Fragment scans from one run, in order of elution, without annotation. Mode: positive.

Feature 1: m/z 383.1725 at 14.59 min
```text
55.9416   7
84.0857   3
154.0658   8
156.0824   4
163.0029   17
164.0695   17
168.0604   4
181.0777   44
195.0794   5
197.0735   28
207.0631   5
209.0719   84
223.9837   25
224.0957   20
237.0565   36
237.0707   13
247.9917   16
266.0081   11
282.1260   17
295.1699   23
311.1453   29
311.1533   23
319.0741   12
337.0836   12
347.1514   25
365.1097   19
365.1485   76
383.1749   100
```

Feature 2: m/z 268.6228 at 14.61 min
```text
81.9629   19
83.9751   47
84.0442   26
86.0979   36
110.9778   35
121.9911   34
130.0153   19
136.0078   24
137.9850   19
152.0366   20
152.0625   30
152.9939   20
153.1371   41
163.0174   21
167.0069   21
167.0731   21
169.0622   21
178.0598   22
181.0914   22
195.0781   43
198.0603   29
209.0173   18
224.1112   46
238.1134   19
251.1129   20
253.1068   69
263.0678   100
265.0820   27
```

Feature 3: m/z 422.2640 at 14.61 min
```text
69.0682   3
86.0970   6
96.0444   5
132.0982   5
136.0786   2
137.0549   2
149.0252   1
157.0963   4
168.1363   9
182.1517   1
204.0938   2
213.1179   2
214.1059   2
225.1574   5
239.0780   1
263.1755   18
267.1522   2
271.1663   2
274.0786   1
275.1099   2
277.2065   4
291.1696   2
291.1876   1
309.1831   3
327.2328   1
378.1821   4
404.2050   2
422.2617   100
```

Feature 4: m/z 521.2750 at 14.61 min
```text
220.0966   2
246.1261   1
247.1176   1
281.0592   1
318.1428   1
319.1492   2
326.9801   1
336.1516   5
337.1569   11
362.1857   1
388.1941   1
390.2007   1
393.2341   1
407.1908   15
408.1901   30
503.2729   3
521.2739   100
```

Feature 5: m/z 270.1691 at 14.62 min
```text
69.0358   20
70.0666   18
77.0373   15
79.0574   11
86.0592   31
91.0559   13
93.0727   12
98.0587   85
105.0660   16
121.0631   15
121.0998   14
122.0548   14
140.0675   11
142.0895   11
149.0885   41
150.0468   11
150.1259   23
154.0656   15
154.0895   11
156.0746   19
167.0704   12
168.0880   12
200.0631   39
206.1608   42
224.0968   14
224.1622   28
234.1514   14
252.1494   100
```

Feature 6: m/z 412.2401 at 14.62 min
```text
70.0678   40
72.0828   4
84.0470   5
86.0988   23
116.0693   28
129.0621   8
162.0979   4
188.1232   100
193.0996   19
197.1325   17
210.1502   10
249.1076   6
366.1689   13
394.1456   7
394.2506   3
```

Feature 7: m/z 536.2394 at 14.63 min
```text
73.0504   4
86.0991   2
147.0675   8
166.9947   3
204.0998   6
207.0396   3
217.0815   2
221.0786   4
248.9784   3
263.0781   3
265.0125   6
281.0526   41
308.1560   2
308.1703   2
312.1220   4
326.9641   14
341.0005   5
341.0192   3
415.0393   10
421.2463   7
422.1743   4
470.1978   3
490.2236   9
503.0703   5
503.1016   10
503.1252   6
519.1274   8
536.2460   100
```

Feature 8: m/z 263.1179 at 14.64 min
```text
53.0411   17
81.0347   100
263.1166   20
```

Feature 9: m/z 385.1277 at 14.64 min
```text
70.0658   20
77.0419   22
79.0564   13
81.0390   10
81.0714   13
86.0993   17
107.0464   45
122.0355   18
140.0683   65
141.0722   33
167.0559   19
167.0709   66
169.0636   19
178.0874   20
216.0405   32
218.0713   40
225.0664   38
231.0661   100
251.9936   23
267.0587   24
297.1784   25
311.1577   58
320.0605   13
339.1707   27
339.2103   67
367.1239   42
367.1823   28
385.1258   36
```

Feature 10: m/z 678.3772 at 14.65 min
```text
86.0966   7
170.0578   5
177.0565   4
180.0624   4
187.1490   4
211.1056   4
215.1390   4
228.1298   5
254.1534   6
269.1272   12
271.1730   12
291.1298   6
299.1770   17
309.1260   5
311.1727   6
382.2169   7
392.1615   7
400.2009   4
408.0866   5
408.1465   5
429.1973   4
485.3030   26
495.2728   16
495.3023   27
513.3119   8
632.1524   7
660.3062   7
678.3841   100
```

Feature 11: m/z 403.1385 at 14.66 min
```text
115.0526   13
128.0689   8
140.0421   7
144.0538   8
155.0687   25
160.0488   62
167.0723   24
173.0605   13
175.0754   100
188.0449   12
197.0573   7
201.0527   38
216.0403   8
219.0648   72
226.0634   8
231.0659   42
240.0787   11
241.0802   16
244.0878   7
269.0819   17
295.0884   22
296.0668   10
301.1051   27
313.1006   8
367.0732   18
367.1217   17
385.0782   37
385.1365   9
```

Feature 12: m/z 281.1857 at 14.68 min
```text
70.0675   16
97.0646   3
100.0757   7
156.1374   100
166.1203   4
175.0799   5
281.1849   42
```

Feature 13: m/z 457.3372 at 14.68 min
```text
69.0774   4
72.0823   31
86.0970   99
119.0410   3
185.1633   59
194.0745   4
195.0607   4
199.1787   24
213.1602   76
227.1765   27
231.1710   22
231.1828   7
245.1819   100
251.0984   9
281.2106   10
291.1154   10
299.0962   5
326.2351   31
326.2617   4
365.1475   8
387.1417   6
411.1508   12
439.1380   9
```

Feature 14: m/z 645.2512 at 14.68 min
```text
167.0730   9
173.0601   9
174.0649   9
189.0840   16
217.0880   16
219.0979   9
235.0949   10
247.0725   10
247.0904   8
308.1083   7
319.0994   6
323.1254   6
330.1160   12
351.1095   9
368.1213   11
383.1297   16
383.1469   25
383.1596   9
401.1563   30
441.1363   17
441.1588   56
441.1810   9
455.1613   9
461.1840   7
473.1832   100
530.2465   6
593.2905   6
627.1859   8
```

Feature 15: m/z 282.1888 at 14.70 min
```text
65.0410   9
70.0708   22
81.0307   7
81.0714   14
96.0751   11
134.0659   22
139.0387   14
151.0424   5
156.1294   24
156.1428   36
157.1390   100
178.0625   5
219.1396   23
236.1187   26
```

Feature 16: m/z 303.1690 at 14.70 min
```text
65.0400   18
67.0255   12
69.0727   9
77.0427   17
80.0542   14
91.0562   43
92.0587   15
96.0890   4
117.0736   16
121.0665   100
130.0626   13
143.0798   27
144.0829   20
146.0586   9
158.1126   19
165.0697   5
183.0755   10
196.0807   19
197.0797   29
198.0856   32
211.0929   41
223.1233   57
234.1178   35
237.1354   23
257.0983   49
257.1262   6
257.2348   18
267.1489   31
```

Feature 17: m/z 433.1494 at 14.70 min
```text
167.0706   27
176.0555   12
191.0790   9
196.0524   9
209.0519   10
212.0803   15
231.0718   14
233.0393   14
237.0550   17
239.0757   24
248.0450   11
252.1000   11
270.0826   11
276.0758   17
279.0587   15
284.1218   15
294.0930   31
298.0858   25
303.1122   27
312.0919   20
315.1485   16
327.1230   40
385.1420   22
387.1729   18
397.1232   100
403.1367   22
415.2275   27
433.1541   26
```

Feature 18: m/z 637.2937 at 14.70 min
```text
225.0505   3
255.1465   2
262.0775   8
275.0910   2
280.0851   6
281.0887   1
358.1761   2
367.1158   9
367.2047   6
368.0941   2
381.1425   7
393.1304   3
408.1763   7
409.1420   3
411.1228   4
411.1405   2
427.1207   6
427.1467   30
442.1556   20
443.1670   5
494.2133   4
494.2326   6
494.2547   3
522.2433   4
540.2277   22
540.2565   7
619.2252   4
637.2872   100
```

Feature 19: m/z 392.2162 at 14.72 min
```text
69.0673   7
86.0987   19
103.0536   5
105.0619   5
117.0720   5
120.0814   52
121.0285   4
138.0503   4
149.0238   77
150.0274   33
150.0432   5
163.0409   9
167.0410   5
227.1268   7
230.1206   4
233.1579   17
233.1695   42
245.1722   8
261.1581   18
271.0634   8
272.0401   4
295.1578   15
311.0957   17
326.1537   9
332.1732   5
346.1673   7
357.1991   16
392.2166   100
```

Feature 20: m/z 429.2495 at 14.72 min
```text
86.0986   26
98.1066   15
112.0692   11
116.0724   66
140.0832   12
143.0657   43
144.0851   46
158.0953   64
163.0865   20
168.0778   33
168.0865   20
169.0690   27
170.0632   13
185.0936   14
197.1217   29
199.1803   22
203.1367   66
218.0858   15
253.1550   37
255.1352   16
268.1021   17
283.0274   9
284.1836   17
317.1132   36
347.1499   10
383.1746   100
411.1622   47
411.2500   21
```

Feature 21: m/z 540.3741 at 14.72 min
```text
70.0685   21
86.0985   22
96.0771   5
151.0440   9
183.1479   100
185.1579   3
199.1410   10
211.1457   80
211.1589   10
213.1670   28
217.0844   7
284.0409   16
296.2314   4
310.1999   25
310.2204   13
324.2285   75
395.3287   19
417.1076   5
423.2636   15
423.2927   15
423.3113   44
427.2784   37
427.2989   20
450.1753   5
```

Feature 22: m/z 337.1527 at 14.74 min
```text
98.0941   17
120.0810   6
121.0767   9
144.1014   100
144.1115   19
151.0727   13
187.0428   11
214.1068   16
220.1309   8
221.0847   16
232.1000   25
234.1015   4
245.0932   13
248.1114   34
251.0312   17
264.1334   92
281.1360   5
```

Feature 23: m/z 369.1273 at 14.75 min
```text
70.0695   14
86.0988   10
99.9510   8
119.0855   12
151.0085   14
152.1030   31
153.1072   14
182.1515   11
207.1460   32
224.1387   25
227.0992   8
227.1758   8
253.0240   13
254.0724   18
255.1172   18
260.1004   18
265.1239   38
283.1114   26
284.1036   35
284.1215   58
311.1322   59
323.1608   20
327.1026   25
328.1010   100
346.1094   15
351.1544   10
351.1834   26
351.2139   16
```

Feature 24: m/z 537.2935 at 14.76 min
```text
84.9607   8
147.0640   5
150.9790   9
177.0742   13
197.0950   6
213.1002   4
223.1101   15
227.1630   15
249.9758   7
265.1255   54
267.1211   34
281.0478   8
282.0530   23
283.1153   7
293.1028   5
311.1298   99
321.1496   13
326.9648   18
327.9755   17
329.1298   13
416.0492   12
445.1942   5
465.2792   12
491.2062   10
504.1219   6
537.2965   100
```

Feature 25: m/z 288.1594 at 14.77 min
```text
55.0542   4
56.9653   7
69.0709   8
91.0527   23
93.0695   5
105.0725   7
128.8743   17
131.0558   33
133.1003   45
146.0522   18
146.0597   44
154.0666   6
156.0118   6
165.1214   12
174.0459   19
175.0609   32
175.1097   13
186.0877   33
189.0846   7
195.0665   14
203.0572   100
218.0785   22
235.1694   37
242.0866   23
270.0798   76
270.1441   32
273.1330   16
```

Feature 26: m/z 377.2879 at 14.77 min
```text
81.0737   16
95.0512   18
109.0732   29
120.0772   13
125.1076   18
127.0591   14
131.0498   18
134.0218   9
144.0479   19
149.0259   20
157.0952   10
169.0672   10
178.0719   5
207.0915   17
211.1076   6
212.1022   23
227.1747   18
242.0965   25
243.0933   19
243.1770   6
246.1183   13
264.0918   26
271.0925   7
295.1528   28
317.1509   100
331.1617   29
359.1182   8
359.1870   23
```

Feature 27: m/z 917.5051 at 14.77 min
```text
354.1735   9
383.2043   2
574.2505   7
724.4600   6
752.4199   11
752.4721   9
917.4935   100
```

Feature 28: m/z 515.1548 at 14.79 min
```text
86.0941   4
117.0379   12
145.0284   32
177.0535   100
243.1772   10
269.1234   20
279.1001   10
289.0938   26
289.1031   5
303.0695   11
303.0904   7
383.1659   4
445.1427   9
497.2993   5
```

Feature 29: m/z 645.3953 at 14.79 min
```text
72.0821   8
120.0738   5
120.0830   5
164.0759   6
185.1688   8
187.1001   14
187.1092   43
211.1406   6
213.1550   6
219.1510   77
247.1437   100
267.1258   10
300.1925   10
301.2025   15
346.1950   19
346.2145   89
346.2375   6
360.2216   4
401.1433   9
401.1590   12
401.1818   19
431.3090   25
457.1145   6
459.2839   48
459.3125   54
473.2401   13
514.1830   10
645.3862   72
```

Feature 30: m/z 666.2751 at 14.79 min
```text
171.0688   2
183.1492   2
188.0790   2
263.0713   7
276.1280   2
396.0687   8
464.2646   3
468.1574   12
525.2117   3
535.2890   20
648.2369   52
648.3043   22
666.2791   100
```

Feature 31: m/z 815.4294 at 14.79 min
```text
188.0277   8
215.1418   12
279.1273   18
307.1344   5
367.2216   16
370.1088   21
459.1610   18
468.1926   6
471.1731   12
471.2129   24
514.2103   13
525.2521   25
536.2592   6
537.2172   6
629.2994   7
682.2424   14
716.3515   100
716.3752   26
769.1522   23
771.1966   8
797.1265   61
797.2082   23
797.3042   31
```

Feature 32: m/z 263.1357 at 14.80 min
```text
55.0231   4
81.0341   3
111.0431   3
128.0575   9
136.1182   4
147.0983   3
154.1242   6
163.1086   5
164.1140   11
168.0680   4
174.1004   4
182.0831   6
182.1287   7
183.0829   7
192.1095   20
193.0742   4
194.0777   15
207.0844   14
208.0931   12
209.1103   6
210.1160   9
221.0829   12
233.0963   8
244.0837   3
245.1009   6
245.1138   5
246.1075   13
263.1343   100
```

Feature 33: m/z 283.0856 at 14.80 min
```text
56.9637   9
79.0525   5
97.0002   9
105.0680   6
111.0798   6
113.9833   3
114.0594   13
116.0690   3
119.0874   7
139.0390   4
142.1169   14
143.0421   14
151.0574   15
154.0686   11
155.0380   15
169.0766   16
193.0850   17
209.0868   13
211.0873   44
221.0688   18
221.0856   13
223.0724   18
237.0796   100
247.0698   14
265.0667   52
265.0850   59
```

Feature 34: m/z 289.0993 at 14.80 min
```text
57.0721   18
81.0742   11
82.0703   16
84.9559   11
84.9650   11
95.0860   17
115.0450   19
132.0857   20
136.1054   28
137.0583   14
153.0202   51
159.1024   45
160.0972   15
160.1178   22
185.0786   16
187.0875   41
190.1508   16
217.0390   79
218.1607   100
225.1164   27
229.0739   40
229.0848   27
235.0778   18
243.1035   65
253.0809   85
269.0843   29
271.0846   39
273.1304   29
```

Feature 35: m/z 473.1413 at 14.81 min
```text
70.0693   9
72.0824   4
86.0994   15
120.0830   23
144.1049   35
171.0902   30
189.0509   7
201.0969   15
212.0285   15
213.1168   19
213.1341   17
227.0665   12
229.1219   19
229.1522   8
248.0566   30
248.0634   34
263.1664   8
309.1795   18
313.1190   5
342.1852   14
427.2276   5
438.1907   11
455.2201   33
456.1841   16
473.1477   100
```

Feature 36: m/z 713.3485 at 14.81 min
```text
70.0664   18
73.0665   3
245.1109   100
441.2655   37
469.2084   39
469.2346   23
516.1674   16
547.2087   33
598.3198   26
649.3619   18
677.1648   19
695.3724   19
713.3573   29
```

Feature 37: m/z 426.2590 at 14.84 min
```text
70.0674   11
72.0825   53
81.0421   10
86.0975   51
99.0518   11
116.0690   37
129.0665   15
138.0896   18
152.1030   15
170.1163   73
180.0984   12
180.1079   18
194.1097   16
198.1115   100
204.0875   13
212.1238   16
229.1531   82
270.1208   28
283.1877   19
283.2037   23
293.1853   23
311.1870   40
363.1046   30
381.1558   31
390.2312   13
408.1948   14
408.2661   14
426.2576   23
```

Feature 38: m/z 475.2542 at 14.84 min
```text
70.0677   22
72.0823   35
116.0748   19
120.0790   10
144.0927   21
145.1055   11
150.0950   22
175.0854   31
193.0749   33
247.1533   37
259.1544   19
261.1199   9
262.0872   38
263.1321   100
273.1178   29
275.0991   10
277.0853   10
286.1891   30
300.1159   31
305.1414   31
311.0854   41
358.2067   33
362.2097   45
367.1700   11
378.1777   23
457.1142   50
457.1662   38
457.3013   25
```

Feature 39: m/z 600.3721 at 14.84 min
```text
86.1009   46
116.0664   10
158.0899   6
171.1111   19
185.1274   39
188.1416   13
189.1257   26
242.1514   44
322.1353   8
327.2505   43
329.2218   17
355.2405   40
435.1852   20
469.2754   20
554.2130   100
582.0943   23
582.1998   23
582.3003   34
600.3649   35
```

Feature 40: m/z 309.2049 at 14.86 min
```text
59.0534   45
67.0577   25
79.0561   22
81.0728   38
91.0569   50
93.0684   27
105.0693   33
107.0475   21
109.0688   38
109.1000   17
111.0782   17
125.1000   18
129.0765   37
145.0271   20
145.0900   44
147.1071   30
171.1197   21
175.1128   16
177.0538   27
189.0480   34
191.1163   45
217.0550   24
245.1846   38
265.0906   26
291.1451   28
291.2022   38
291.2158   21
309.2039   100
```

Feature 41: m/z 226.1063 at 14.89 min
```text
69.0376   7
78.0305   5
81.0325   11
95.0124   42
112.0443   31
124.0390   3
127.0560   9
128.0636   13
156.0804   100
164.9683   11
180.0995   22
180.1137   22
182.0669   15
182.1025   6
210.0305   12
```

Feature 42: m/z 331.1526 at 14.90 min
```text
98.9865   32
105.0758   18
117.0686   34
129.0723   19
136.0734   27
137.0645   40
138.0596   23
151.0735   94
165.0677   53
165.0824   20
165.1113   37
167.0853   26
169.0691   29
181.0581   19
182.0789   28
192.0954   25
192.1041   40
193.1042   100
195.0790   26
201.1107   24
207.0731   19
209.0642   26
210.0643   55
227.1053   32
253.1162   30
253.1263   18
263.1044   29
285.1246   24
```

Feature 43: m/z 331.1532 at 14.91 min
```text
91.0530   31
98.9830   36
120.0845   31
136.0782   25
137.0648   53
138.0893   33
146.0629   22
149.0682   24
151.0754   35
152.0597   22
164.1111   38
165.0653   44
166.0522   23
167.0731   19
178.0805   30
186.0862   92
192.1013   35
193.1048   100
195.0810   69
221.0890   22
223.0737   20
227.0909   23
227.1082   45
240.0807   19
253.1129   24
255.0959   48
256.0830   19
281.1042   20
```

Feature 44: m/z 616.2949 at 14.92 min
```text
69.0774   2
70.0687   3
86.1019   8
103.0567   5
116.0690   8
120.0810   9
144.0988   2
226.0648   5
229.0922   3
231.1142   4
263.1262   9
273.1530   5
315.1010   6
354.1479   5
354.1697   9
356.1726   21
370.1359   7
423.2014   9
473.2132   8
473.2430   4
482.1138   4
501.2217   12
598.1437   7
598.1679   7
598.3284   20
599.2643   9
599.3213   7
616.2922   100
```

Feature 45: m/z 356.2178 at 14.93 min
```text
55.0580   14
56.0539   4
72.0824   100
84.0460   25
84.0570   4
105.0707   4
138.0908   14
146.1185   67
155.1207   6
182.1230   4
183.1116   89
196.0267   4
268.0012   7
310.1784   7
338.1570   9
```

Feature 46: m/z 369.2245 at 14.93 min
```text
70.0721   3
81.0359   2
119.0865   4
121.0651   5
152.1040   1
154.0921   5
165.0652   3
172.0466   4
173.0486   6
194.0725   6
196.0820   5
201.1317   2
205.0616   5
219.0717   2
225.0728   7
235.0548   2
241.1555   7
265.1008   5
323.1253   4
323.1560   14
369.2209   100
```

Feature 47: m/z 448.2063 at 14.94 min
```text
70.0672   100
116.0696   47
120.0791   65
139.0488   13
149.0475   40
164.0758   14
207.0266   16
220.1425   48
229.1327   33
243.1110   51
251.1263   17
252.1202   52
283.1296   55
287.0697   74
305.1514   57
305.2167   76
306.0840   57
318.1155   19
349.1935   20
351.1922   31
430.1831   90
```

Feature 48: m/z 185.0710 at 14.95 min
```text
77.0432   5
89.0398   5
102.0454   4
113.0405   11
114.0333   7
115.0558   7
129.0511   4
130.0642   29
140.0484   100
157.0781   11
166.0444   5
167.0574   99
185.0696   24
```

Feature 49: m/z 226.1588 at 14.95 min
```text
94.0298   4
95.0080   5
95.0163   7
112.0392   6
124.0404   3
127.0572   5
128.0644   13
138.0594   6
154.1156   4
156.0793   100
193.9957   10
210.0365   12
226.1593   34
```

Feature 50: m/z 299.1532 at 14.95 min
```text
57.0760   9
70.0655   8
73.0480   6
73.0649   13
77.0399   4
79.0564   10
94.0619   7
94.0678   15
112.0692   5
124.0506   11
133.0620   9
140.1469   43
150.0477   23
152.0378   9
166.0593   3
167.0716   100
168.0701   11
180.9924   14
199.1032   11
207.0087   11
209.0294   4
209.0886   11
250.9784   40
251.0032   12
267.0120   65
267.0321   4
283.0461   27
299.1506   20
```

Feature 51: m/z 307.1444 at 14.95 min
```text
129.0690   5
130.0634   6
142.0618   3
156.0825   4
166.0648   6
167.0713   9
202.0793   7
204.0729   5
215.0815   4
217.0906   13
218.0943   6
219.1028   8
220.1082   3
229.0942   4
230.0963   33
231.1035   5
232.1249   4
234.1250   13
242.0965   6
243.0997   11
243.1140   7
244.1100   100
272.1128   9
289.1568   7
290.1053   6
290.1229   16
307.1418   4
```

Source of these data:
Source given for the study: vinegar
Instrument: Agilent 5977B,  TripleTOF5600
This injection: material: commercial vinegar
Dataset: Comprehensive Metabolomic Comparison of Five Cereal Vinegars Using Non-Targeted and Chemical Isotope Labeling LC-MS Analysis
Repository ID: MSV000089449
